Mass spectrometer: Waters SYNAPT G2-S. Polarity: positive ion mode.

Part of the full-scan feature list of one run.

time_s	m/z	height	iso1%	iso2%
208	173.984	2.9e2	-	-
208	147.010	1.4e2	-	-
209	194.118	1.4e2	-	-
209	448.253	2.0e2	-	-
209	205.162	1.3e2	-	-
210	125.106	2.3e2	-	-
210	129.102	2.2e2	-	-
210	446.259	2.0e2	-	-
210	447.269	1.8e2	-	-
210	256.961	1.5e2	-	-
210	514.293	1.7e2	-	-
210	342.721	1.4e2	-	-
211	256.965	1.9e2	-	-
211	492.276	1.4e2	-	-
211	111.985	2.0e2	-	-
212	279.092	2.4e2	-	-
212	331.212	2.2e2	-	-
212	477.262	1.7e2	-	-
212	503.279	1.4e2	-	-
212	124.025	1.6e2	-	-
213	786.229	1.9e2	-	-
213	199.180	1.4e2	-	-
213	194.117	1.8e2	-	-
213	513.309	1.5e2	-	-
214	448.259	1.4e2	-	-
214	59.061	2.1e2	-	-
214	153.978	1.4e2	-	-
214	111.984	1.9e2	-	-
217	492.273	2.1e2	-	-
217	447.257	2.5e2	-	-
217	421.237	1.6e2	-	-
217	154.977	2.3e2	-	-
217	187.126	1.6e2	-	-
217	171.149	2.7e2	-	-
217	240.231	2.0e2	-	-
218	150.112	2.3e2	-	-
218	175.626	1.4e2	-	-
220	514.293	1.4e2	-	-
220	159.969	2.1e2	-	-
220	448.254	1.6e2	-	-
220	343.294	1.3e2	-	-
221	272.940	1.3e2	-	-
221	171.148	2.3e2	-	-
222	301.288	1.3e2	-	-
222	513.309	1.4e2	-	-
222	150.112	2.0e2	-	-
222	194.117	1.6e2	-	-
223	477.263	1.8e2	-	-
223	199.179	1.8e2	-	-
224	279.094	2.7e2	-	-
225	325.210	1.4e2	-	-
225	139.123	2.5e2	-	-
225	114.948	2.2e2	-	-
225	195.121	1.4e2	-	-
226	170.130	2.1e2	-	-
226	129.102	2.0e2	-	-
226	448.252	1.8e2	-	-
226	59.060	1.6e2	-	-
226	240.232	2.8e2	-	-
226	301.286	2.4e2	-	-
226	387.193	1.8e2	-	-
227	331.214	2.7e2	-	-
227	153.138	1.4e2	-	-
228	171.113	1.5e2	-	-
228	514.297	1.5e2	-	-
230	205.160	1.4e2	-	-
231	446.263	2.6e2	-	-
231	492.282	1.5e2	-	-
231	447.268	1.3e2	-	-
232	147.010	1.9e2	-	-
232	111.985	1.8e2	-	-
232	194.117	1.8e2	-	-
232	139.123	2.4e2	-	-
232	154.977	2.1e2	-	-
232	477.264	1.8e2	-	-
233	98.962	1.4e2	-	-
233	256.964	2.7e2	-	-
234	514.293	1.4e2	-	-
235	279.093	2.4e2	-	-
235	448.253	2.0e2	-	-
235	325.209	1.4e2	-	-
235	301.284	1.8e2	-	-
235	463.243	1.4e2	-	-
235	171.149	2.3e2	-	-
235	325.214	1.3e2	-	-
236	154.978	2.4e2	-	-
236	361.178	1.7e2	-	-
236	272.936	1.3e2	-	-
236	150.112	1.7e2	-	-
237	256.965	2.5e2	-	-
237	331.210	2.1e2	-	-
237	114.947	2.3e2	-	-
239	171.113	1.8e2	-	-
239	421.236	1.6e2	-	-
239	447.271	1.7e2	-	-
239	199.180	1.6e2	-	-
240	111.984	2.0e2	-	-
240	240.231	1.9e2	-	-
240	448.259	1.9e2	-	-
240	194.117	1.4e2	-	-
240	175.625	1.5e2	-	-
240	325.211	1.6e2	-	-
243	159.970	1.8e2	-	-
245	167.156	2.8e2	-	-
245	331.213	1.9e2	-	-
245	173.984	2.7e2	-	-
245	150.112	1.8e2	-	-
245	136.061	1.5e2	-	-
245	301.287	1.3e2	-	-
245	194.116	1.8e2	-	-
246	361.179	2.0e2	-	-
246	230.246	1.4e2	-	-
246	111.984	1.4e2	-	-
246	447.271	1.4e2	-	-
247	187.127	1.7e2	-	-
247	205.161	1.5e2	-	-
247	448.255	2.2e2	-	-
247	150.112	1.4e2	-	-
247	786.227	1.3e2	-	-
247	111.093	2.6e2	-	-
247	301.283	1.8e2	-	-
247	125.106	1.6e2	-	-
248	477.262	1.8e2	-	-
248	492.277	2.2e2	-	-
248	301.286	2.4e2	-	-
248	194.117	1.7e2	-	-
249	448.248	1.5e2	-	-
249	388.176	2.0e2	-	-
249	159.970	1.8e2	-	-
249	444.251	1.6e2	-	-
249	463.245	1.4e2	-	-
249	171.150	2.6e2	-	-
249	114.947	2.2e2	-	-
250	256.966	2.0e2	-	-
250	111.984	1.9e2	-	-
250	274.177	1.9e2	-	-
250	240.231	1.7e2	-	-
251	432.204	1.3e2	-	-
251	325.210	1.8e2	-	-
251	129.102	2.2e2	-	-
252	448.253	2.1e2	-	-
252	187.126	1.6e2	-	-
253	175.625	1.6e2	-	-
253	154.977	1.4e2	-	-
253	492.280	1.7e2	-	-
253	125.107	1.5e2	-	-
253	256.964	2.4e2	-	-
253	147.011	1.4e2	-	-
254	361.177	1.4e2	-	-
254	173.984	3.0e2	-	-
254	513.311	1.6e2	-	-
254	447.268	1.6e2	-	-
254	150.113	1.6e2	-	-
257	477.262	1.7e2	-	-
257	513.306	1.4e2	-	-
257	159.969	1.4e2	-	-
257	448.248	1.7e2	-	-
257	343.222	1.3e2	-	-
258	325.212	1.5e2	-	-
258	175.625	1.4e2	-	-
258	124.023	1.4e2	-	-
258	492.279	2.0e2	-	-
258	503.281	1.3e2	-	-
258	59.061	2.5e2	-	-
259	342.722	1.4e2	-	-
259	308.708	1.6e2	-	-
259	198.160	1.3e2	-	-
259	331.716	1.4e2	-	-
259	492.285	2.1e2	-	-
260	205.162	1.4e2	-	-
260	114.947	2.0e2	-	-
260	240.230	1.7e2	-	-
260	59.061	1.6e2	-	-
261	230.248	1.7e2	-	-
261	180.977	1.6e2	-	-
262	256.965	2.5e2	-	-
262	240.234	2.0e2	-	-
262	139.123	2.4e2	-	-
262	159.971	2.1e2	-	-
263	98.961	1.4e2	-	-
263	167.034	1.9e2	-	-
263	325.211	1.8e2	-	-
263	129.103	1.5e2	-	-
263	388.177	1.3e2	-	-
263	279.093	2.6e2	-	-
263	154.978	2.2e2	-	-
264	331.714	1.5e2	-	-
264	421.234	1.4e2	-	-
264	157.976	1.8e2	-	-
264	272.936	1.3e2	-	-
264	171.113	1.9e2	-	-
264	171.149	2.8e2	-	-
264	150.112	1.6e2	-	-
265	59.061	1.5e2	-	-
265	157.973	2.1e2	-	-
266	149.023	2.2e2	-	-
266	111.984	1.6e2	-	-
266	114.947	2.5e2	-	-
266	256.963	1.8e2	-	-
266	173.984	2.2e2	-	-
